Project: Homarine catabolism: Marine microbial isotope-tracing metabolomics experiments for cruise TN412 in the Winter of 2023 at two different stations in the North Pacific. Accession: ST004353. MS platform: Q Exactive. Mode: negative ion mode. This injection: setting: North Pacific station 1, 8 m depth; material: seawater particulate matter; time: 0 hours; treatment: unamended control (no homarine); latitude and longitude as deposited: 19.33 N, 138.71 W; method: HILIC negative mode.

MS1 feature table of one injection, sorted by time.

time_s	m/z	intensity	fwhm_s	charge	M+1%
5	99.008	1.6e5	4	-	-
5	164.083	1.3e5	5	-	-
5	112.985	1.3e5	5	-	-
9	214.081	1.8e5	7	-	-
9	61.017	1.3e5	10	-	-
9	114.933	4.0e4	6	-	-
11	256.236	1.6e5	28	-	-
12	117.091	1.2e5	54	-	-
12	336.328	1.1e5	69	-	-
12	377.983	6.1e4	7	-	-
15	61.027	9.3e4	40	-	-
18	311.169	5.7e4	17	-	-
18	99.044	4.2e4	9	-	-
20	221.154	4.9e4	18	-	-
21	141.000	1.2e5	13	-	-
23	268.925	6.7e4	63	-	-
24	184.967	6.6e4	44	-	-
24	824.726	5.6e4	63	-	-
25	272.019	5.0e4	27	-	-
26	82.029	1.8e5	4	-	-
27	96.987	4.2e4	14	-	-
29	347.886	2.1e5	50	-	-
29	214.081	2.1e5	25	-	-
29	144.975	1.3e5	51	-	-
29	206.046	8.9e4	25	-	-
29	311.169	4.8e4	6	-	-
29	238.128	4.7e4	6	-	-
30	612.797	1.7e5	12	-	-
30	212.019	6.7e4	10	-	-
30	145.970	5.2e4	24	-	-
30	122.071	3.4e4	7	-	-
31	114.935	8.6e4	26	-	-
31	147.067	6.3e4	8	-	-
32	367.882	1.9e5	42	-	-
32	140.977	6.5e4	35	-	-
32	718.762	5.2e4	33	-	-
32	116.933	5.0e4	6	-	-
33	82.040	2.2e5	11	-	-
33	61.036	8.5e4	60	-	-
33	159.067	6.3e4	7	-	-
34	65.013	2.0e5	7	-	-
34	506.833	1.2e5	52	-	-
34	96.056	6.2e4	9	-	-
34	95.024	5.6e4	28	-	-
34	97.040	5.5e4	17	-	-
34	122.035	5.4e4	7	-	-
34	124.058	3.0e4	12	-	-
35	227.202	3.8e4	22	-	-
36	61.115	1.9e5	5	-	-
36	124.051	9.1e4	7	-	-
38	206.163	3.6e4	8	-	-
39	559.814	4.3e4	7	-	-
39	137.035	2.7e4	11	-	-
39	61.027	8.4e4	16	-	-
41	221.155	4.9e4	14	-	-
41	484.851	3.3e4	10	-	-
42	171.102	3.0e4	8	-	-
43	86.024	1.2e5	22	-	-
43	129.055	4.4e4	30	-	-
45	250.037	4.8e4	33	-	-
45	99.044	3.9e4	28	-	-
46	61.017	1.1e5	27	-	-
46	116.934	3.1e4	7	-	-
48	145.983	6.1e4	12	-	-
49	151.039	4.0e4	20	-	-
49	206.163	3.9e4	5	-	-
51	122.071	3.5e4	9	-	-
51	130.040	8.5e4	8	-	-
51	63.999	7.6e4	109	-	-
51	146.071	3.8e4	6	-	-
52	133.051	1.7e5	6	-	-
52	145.051	1.7e5	4	-	-
52	121.051	1.6e5	8	-	-
52	120.056	1.6e5	5	-	-
52	163.062	1.6e5	7	-	-
52	68.013	1.5e5	5	-	-
52	123.055	1.5e5	5	-	-
52	105.045	1.4e5	5	-	-
52	81.045	1.3e5	7	-	-
52	110.035	1.3e5	5	-	-
52	124.051	1.2e5	6	-	-
52	147.067	1.2e5	7	-	-
52	111.055	1.2e5	7	-	-
52	148.051	1.2e5	8	-	-
52	150.066	1.1e5	5	-	-
52	136.051	1.0e5	9	-	-
52	122.035	1.0e5	5	-	-
52	171.067	9.6e4	5	-	-
52	186.078	9.2e4	6	-	-
52	118.040	9.2e4	6	-	-
52	131.035	9.0e4	14	-	-
52	157.051	8.2e4	6	-	-
52	107.024	8.0e4	9	-	-
52	159.067	7.3e4	6	-	-
52	175.062	7.3e4	6	-	-
52	162.067	6.7e4	20	-	-
52	173.083	6.0e4	6	-	-
52	108.056	5.9e4	6	-	-
52	99.019	4.8e4	19	-	-
52	145.970	4.5e4	25	-	-
53	65.997	1.1e5	10	-	-
53	138.066	9.4e4	15	-	-
53	96.056	6.0e4	6	-	-
54	143.070	3.7e4	14	-	-
56	272.019	5.1e4	45	-	-
57	238.128	5.0e4	29	-	-
57	96.959	4.9e4	13	-	-
60	170.996	7.9e4	6	-	-
63	440.861	1.4e5	60	-	-
63	115.003	3.9e4	14	-	-
64	141.000	1.7e5	39	-	-
64	546.825	7.5e4	66	-	-
65	65.997	8.2e4	7	-	-
65	111.055	6.8e4	9	-	-
65	146.024	6.4e4	73	-	-
65	184.968	4.4e4	11	-	-
66	61.027	1.0e5	15	-	-
68	133.051	1.0e5	8	-	-
68	118.040	8.1e4	8	-	-
68	107.024	5.1e4	9	-	-
68	157.051	4.0e4	9	-	-
69	212.017	8.1e4	77	-	-
70	112.998	5.8e4	9	-	-
71	61.115	2.1e5	13	-	-
71	212.131	8.3e4	28	-	-
71	61.004	5.5e4	12	-	-
71	95.975	5.2e4	18	-	-
71	103.998	4.5e4	21	-	-
72	165.040	7.6e4	8	-	-
72	212.877	6.8e4	56	-	-
73	311.169	5.5e4	27	-	-
73	157.011	4.8e4	21	-	-
73	100.039	4.0e4	8	-	-
74	95.024	6.6e4	14	-	-
74	71.013	5.7e4	26	-	-
74	91.021	2.1e5	125	-	-
75	65.013	1.8e5	19	-	-
75	92.024	1.4e5	8	-	-
76	124.051	7.5e4	26	-	-
76	147.067	6.0e4	5	-	-
77	205.159	2.1e5	407	-	-
77	132.056	2.0e5	9	-	-
77	123.055	8.5e4	14	-	-
77	283.638	7.1e4	221	-	-
77	94.992	5.1e4	8	-	-
77	417.976	4.4e4	21	-	-
78	120.056	1.2e5	19	-	-
78	105.045	1.2e5	25	-	-
78	171.067	8.7e4	5	-	-
78	101.980	6.4e4	18	-	-
78	118.040	6.4e4	10	-	-
78	131.035	5.5e4	8	-	-
78	138.066	5.0e4	11	-	-
78	227.052	3.5e4	6	-	-
78	151.039	3.2e4	6	-	-
79	61.036	7.4e4	18	-	-
79	186.078	4.6e4	10	-	-
80	239.140	9.6e4	42	-	-
80	265.148	6.7e4	15	-	-
80	429.073	6.1e4	10	-	-
80	115.039	6.0e4	5	-	-
81	157.051	5.6e4	12	-	-
81	99.019	5.3e4	6	-	-
81	189.078	4.6e4	10	-	-
81	96.056	4.2e4	14	-	-
81	135.035	3.3e4	10	-	-
82	315.064	1.0e5	9	-	-
82	170.996	6.9e4	23	-	-
82	401.028	3.3e4	8	-	-
84	96.959	3.0e4	10	-	-
85	301.048	2.0e5	7	-	-
85	163.062	8.9e4	18	-	-
85	365.061	8.4e4	13	-	-
86	287.033	1.6e5	5	-	-
86	251.096	7.8e4	5	-	-
86	339.904	5.3e4	76	-	-
86	157.011	4.2e4	11	-	-
87	239.129	7.7e4	8	-	-
87	168.989	7.2e4	5	-	-
87	221.154	5.9e4	56	-	-
87	95.975	3.6e4	8	-	-
87	371.078	4.2e4	10	-	-
88	236.096	1.8e5	7	-	-
88	387.170	9.1e4	12	-	-
88	277.145	7.1e4	8	-	-
88	227.202	6.4e4	26	-	-
88	353.010	5.0e4	5	-	-
89	309.171	1.9e5	10	-	-
89	241.145	4.9e4	7	-	-
89	236.105	4.5e4	11	-	-
89	197.154	4.1e4	8	-	-
90	237.035	1.3e5	7	-	-
90	272.260	5.0e4	22	-	-
90	157.086	4.5e4	12	-	-
90	145.983	4.3e4	6	-	-
91	212.019	5.8e4	8	-	-
91	212.134	5.7e4	8	-	-
91	193.090	5.6e4	6	-	-
92	283.629	4.9e4	43	-	-
92	203.013	4.7e4	5	-	-
93	61.036	5.4e4	4	-	-
95	185.154	1.2e5	11	-	-
95	329.128	1.0e5	7	-	-
95	401.088	9.9e4	13	-	-
96	118.992	1.6e5	5	-	-
96	227.092	6.1e4	14	-	-
96	187.134	4.5e4	14	-	-
96	206.163	3.7e4	24	-	-
97	92.024	1.8e5	8	-	-
97	145.051	1.6e5	6	-	-
97	120.056	1.6e5	6	-	-
97	82.029	1.4e5	7	-	-
97	123.055	1.3e5	7	-	-
97	130.040	1.1e5	8	-	-
97	110.035	9.1e4	7	-	-
97	134.035	8.4e4	21	-	-
97	159.067	7.6e4	6	-	-
97	124.051	6.1e4	29	-	-
97	116.933	2.7e4	10	-	-
99	165.040	8.4e4	10	-	-
99	213.149	6.8e4	7	-	-
99	225.113	4.6e4	6	-	-
99	171.102	2.8e4	9	-	-
99	61.115	1.8e5	14	-	-
99	173.118	1.5e5	7	-	-
99	61.017	1.4e5	5	-	-
100	288.998	6.9e4	5	-	-
100	173.005	6.1e4	5	-	-
100	212.131	6.0e4	21	-	-
100	253.145	4.0e4	16	-	-
102	283.629	4.3e4	20	-	-
103	313.145	6.3e4	13	-	-
103	257.155	5.7e4	11	-	-
103	101.980	4.1e4	13	-	-
103	459.188	4.1e4	5	-	-
103	153.091	4.1e4	5	-	-
103	80.916	3.9e4	11	-	-
104	199.097	7.5e4	7	-	-
104	274.049	4.5e4	12	-	-
104	143.070	4.4e4	5	-	-
104	119.049	4.4e4	16	-	-
104	95.975	4.0e4	9	-	-
104	145.123	3.9e4	7	-	-
105	199.134	5.5e4	9	-	-
105	225.007	4.4e4	6	-	-
106	271.086	6.0e4	7	-	-
107	82.029	8.8e4	7	-	-
107	123.055	7.8e4	7	-	-
107	65.997	7.0e4	7	-	-
107	111.055	5.2e4	7	-	-
108	82.040	1.7e5	7	-	-
108	145.051	8.3e4	12	-	-
108	173.023	5.2e4	5	-	-
108	227.034	4.0e4	18	-	-
109	250.037	3.5e4	11	-	-
110	61.036	7.9e4	32	-	-
110	160.084	4.0e4	7	-	-
111	163.062	9.3e4	6	-	-
111	179.034	7.3e4	7	-	-
111	138.066	4.4e4	9	-	-
111	320.144	4.3e4	8	-	-
111	163.076	3.0e4	6	-	-
111	325.185	3.2e4	14	-	-
113	216.965	1.0e5	7	-	-
113	197.081	6.5e4	11	-	-
113	99.044	2.3e4	6	-	-
114	165.019	6.6e4	11	-	-
114	165.091	5.3e4	7	-	-
114	159.007	4.9e4	9	-	-
114	116.934	3.7e4	8	-	-
116	61.017	1.5e5	8	-	-
116	185.118	8.3e4	5	-	-
116	135.044	6.2e4	11	-	-
116	275.166	4.4e4	5	-	-
117	180.840	1.9e5	6	-	-
117	392.847	1.5e5	6	-	-
117	178.839	1.3e5	7	-	-
117	390.848	1.2e5	6	-	-
117	383.881	8.3e4	5	-	-
117	167.877	6.6e4	4	-	-
117	604.851	6.4e4	5	-	-
117	169.877	6.1e4	6	-	-
117	95.916	4.9e4	6	-	-
117	157.011	3.6e4	9	-	-
117	417.976	3.3e4	9	-	-
118	178.843	2.0e5	6	-	-
118	381.882	1.1e5	6	-	-
118	212.133	5.3e4	8	-	-
119	214.081	2.1e5	8	-	-
119	129.091	1.8e5	7	-	-
119	65.013	1.4e5	7	-	-
119	606.851	4.5e4	6	-	-
119	117.018	3.8e4	15	-	-
120	329.125	5.7e4	8	-	-
121	175.097	5.1e4	5	-	-
122	145.086	1.5e5	6	-	-
122	514.325	5.8e4	11	-	-
122	103.998	4.7e4	14	-	-
123	112.985	1.5e5	5	-	-
123	82.960	3.5e4	8	-	-
123	183.012	1.2e5	6	-	-
123	335.223	3.2e4	6	-	-
124	215.092	6.0e4	10	-	-
126	227.092	7.0e4	15	-	-
126	61.008	4.8e4	8	-	-
128	193.108	1.2e5	6	-	-
128	179.034	5.2e4	5	-	-
128	115.003	2.6e4	5	-	-
129	105.055	1.1e5	6	-	-
129	283.119	7.9e4	14	-	-
129	338.245	6.3e4	14	-	-
129	172.105	4.8e4	17	-	-
130	224.985	1.5e5	6	-	-
130	401.241	7.6e4	17	-	-
130	206.163	3.1e4	14	-	-
131	300.182	1.6e5	8	-	-
131	95.975	5.0e4	27	-	-
131	221.154	5.0e4	27	-	-
131	440.861	4.0e4	10	-	-
132	228.161	1.3e5	7	-	-
132	138.019	1.0e5	11	-	-
132	107.049	4.6e4	18	-	-
132	96.976	3.3e4	6	-	-
133	137.024	1.3e5	5	-	-
133	154.087	9.0e4	8	-	-
133	187.134	6.0e4	5	-	-
133	180.033	1.2e5	6	-	-
133	129.055	1.1e5	7	-	-
133	61.027	8.6e4	14	-	-
133	131.035	6.4e4	9	-	-
133	146.024	5.9e4	26	-	-
133	92.021	5.6e4	5	-	-
134	74.990	1.4e5	6	-	-
135	183.102	9.1e4	8	-	-
135	375.130	6.2e4	13	-	-
135	311.169	4.5e4	39	-	-
136	360.240	1.4e5	5	-	-
136	141.000	1.3e5	18	-	-
136	305.125	1.2e5	5	-	-
136	159.067	7.7e4	19	-	-
136	283.629	4.6e4	55	-	-
136	80.916	3.3e4	23	-	-
136	96.008	3.2e4	14	-	-
137	213.043	1.5e5	4	-	-
137	192.033	1.5e5	5	-	-
137	181.991	1.5e5	5	-	-
137	201.077	6.1e4	5	-	-
137	217.017	5.4e4	4	-	-
137	163.039	5.3e4	7	-	-
137	199.097	5.1e4	7	-	-
138	214.145	2.0e5	4	-	-
138	173.118	1.5e5	4	-	-
138	185.081	1.2e5	5	-	-
138	143.070	1.1e5	5	-	-
138	135.970	9.7e4	8	-	-
138	187.061	9.4e4	5	-	-
138	169.086	7.3e4	11	-	-
138	241.072	6.9e4	4	-	-
138	379.116	6.8e4	7	-	-
138	208.110	6.7e4	5	-	-
138	125.060	5.1e4	7	-	-
138	127.075	3.6e4	6	-	-
139	199.061	1.1e5	5	-	-
139	151.039	6.8e4	12	-	-
139	315.182	6.1e4	4	-	-
139	173.082	4.4e4	20	-	-
140	207.102	6.3e4	6	-	-
140	122.071	5.8e4	5	-	-
140	140.071	3.5e4	5	-	-
141	94.992	8.8e4	24	-	-
142	101.060	2.1e5	13	-	-
142	96.959	5.0e4	6	-	-
142	228.070	4.4e4	27	-	-
142	96.976	3.2e4	6	-	-
143	61.027	8.6e4	18	-	-
143	139.006	6.5e4	9	-	-
143	440.861	6.3e4	59	-	-
143	157.011	4.3e4	8	-	-
144	115.003	2.9e4	9	-	-
144	81.045	1.1e5	6	-	-
144	138.066	9.2e4	8	-	-
144	107.024	7.3e4	22	-	-
144	149.046	5.1e4	8	-	-
144	506.833	3.3e4	28	-	-
145	141.000	1.3e5	12	-	-
145	100.039	4.2e4	10	-	-
145	117.018	4.1e4	8	-	-
145	221.154	3.7e4	22	-	-
146	68.013	1.7e5	12	-	-
146	120.056	1.5e5	18	-	-
146	121.051	1.3e5	20	-	-
146	110.035	1.1e5	9	-	-
146	65.997	1.1e5	15	-	-
146	312.012	1.0e5	11	-	-
146	123.055	1.0e5	7	-	-
146	148.051	1.0e5	7	-	-
146	95.024	8.8e4	10	-	-
146	122.035	8.5e4	8	-	-
146	134.035	8.4e4	21	-	-
146	150.066	7.9e4	21	-	-
